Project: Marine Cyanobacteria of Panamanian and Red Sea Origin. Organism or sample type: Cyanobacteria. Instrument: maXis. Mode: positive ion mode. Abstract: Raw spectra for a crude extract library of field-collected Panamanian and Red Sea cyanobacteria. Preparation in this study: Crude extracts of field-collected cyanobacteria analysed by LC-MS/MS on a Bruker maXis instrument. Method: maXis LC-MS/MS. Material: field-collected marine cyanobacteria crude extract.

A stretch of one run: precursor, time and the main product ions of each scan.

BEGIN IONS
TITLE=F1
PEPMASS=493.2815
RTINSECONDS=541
95.0844 3
111.0793 4
141.1264 4
237.2211 100
238.2237 24
239.2258 3
256.2630 14
257.2644 4
259.2042 62
260.2058 7
493.2743 8
END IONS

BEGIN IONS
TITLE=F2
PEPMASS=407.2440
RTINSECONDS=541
127.1108 11
149.0221 24
157.0860 8
171.1004 5
184.0744 14
215.1290 5
233.1711 6
275.2188 8
304.1509 7
325.1871 7
404.2740 6
405.1868 8
405.2487 9
405.3484 18
407.2394 100
END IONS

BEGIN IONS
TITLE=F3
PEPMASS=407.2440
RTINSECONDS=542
121.1021 5
184.0720 6
189.1237 7
265.1993 8
271.1822 7
381.3719 7
386.3234 6
389.3478 5
390.3296 8
405.2080 6
405.2569 9
405.3083 7
407.2388 100
END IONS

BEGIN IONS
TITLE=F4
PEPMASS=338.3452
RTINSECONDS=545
109.1012 10
137.1004 5
139.1304 6
150.0891 6
152.1043 10
194.0847 6
195.0891 14
224.1285 100
225.1309 24
241.2376 6
254.2448 5
303.3077 6
320.3019 6
321.3135 5
323.2796 5
336.2531 91
336.3224 11
338.3417 38
END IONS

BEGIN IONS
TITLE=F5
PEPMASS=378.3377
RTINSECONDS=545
133.1279 10
136.1091 9
139.0747 7
149.1307 12
185.1367 5
202.9807 8
237.2188 6
268.1465 6
355.1586 8
355.3926 8
359.2934 7
365.2303 13
376.1982 7
376.2521 12
378.3354 100
END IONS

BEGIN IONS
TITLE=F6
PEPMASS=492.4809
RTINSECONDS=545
111.0804 4
237.2214 100
238.2249 17
253.2138 4
256.2634 24
257.2647 4
259.2035 98
260.2076 8
277.2131 4
END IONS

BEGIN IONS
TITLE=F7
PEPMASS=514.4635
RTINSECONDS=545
134.0773 8
237.2210 18
238.1406 9
238.2233 11
256.2630 35
257.2670 15
259.1614 9
259.2013 53
260.2061 13
261.1116 15
261.2131 10
277.1424 10
277.2140 16
278.2462 100
279.2498 28
293.8994 8
295.1862 9
438.2971 9
END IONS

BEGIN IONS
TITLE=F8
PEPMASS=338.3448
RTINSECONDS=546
114.0896 21
135.1148 24
156.1377 23
195.0867 35
224.1284 54
275.2715 24
276.2656 21
297.2183 21
297.3136 18
303.3022 26
319.2938 20
320.2959 23
321.3157 30
323.2652 18
336.2526 100
336.2913 20
336.3225 27
338.3435 93
END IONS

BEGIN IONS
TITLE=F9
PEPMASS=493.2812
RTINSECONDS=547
137.0551 6
165.0536 9
183.0665 7
237.2212 31
238.2249 5
245.1846 6
256.2645 10
259.2029 100
260.2078 17
271.2083 6
274.7043 5
277.2133 6
307.2177 5
308.1484 8
433.2553 5
479.4038 6
491.3110 5
493.2814 23
END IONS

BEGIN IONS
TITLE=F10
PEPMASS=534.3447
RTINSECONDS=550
61.9802 7
177.0269 7
187.0834 8
221.1175 7
251.2357 85
252.2401 15
253.1171 7
253.1646 7
253.2168 9
256.2632 11
267.0095 8
282.2759 17
284.3131 7
296.1780 7
304.2603 11
422.2162 18
496.2445 8
534.3387 100
END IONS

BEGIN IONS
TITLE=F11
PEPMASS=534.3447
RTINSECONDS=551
177.1078 5
181.1529 8
193.1186 6
222.1077 4
251.2365 100
252.2384 22
256.2644 4
273.2205 9
282.2793 15
283.2012 8
285.2189 12
303.2290 7
328.8028 4
391.2024 4
422.2178 13
423.2191 6
478.2749 4
534.3387 69
END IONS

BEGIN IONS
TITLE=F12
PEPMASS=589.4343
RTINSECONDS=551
117.0899 46
137.1039 35
166.1236 71
175.1312 93
223.0920 40
233.1721 66
262.1914 44
304.2578 34
305.2639 100
307.2676 34
311.2592 63
337.1030 60
337.2730 46
337.3122 36
338.1099 39
349.2558 37
362.2832 30
528.3378 31
END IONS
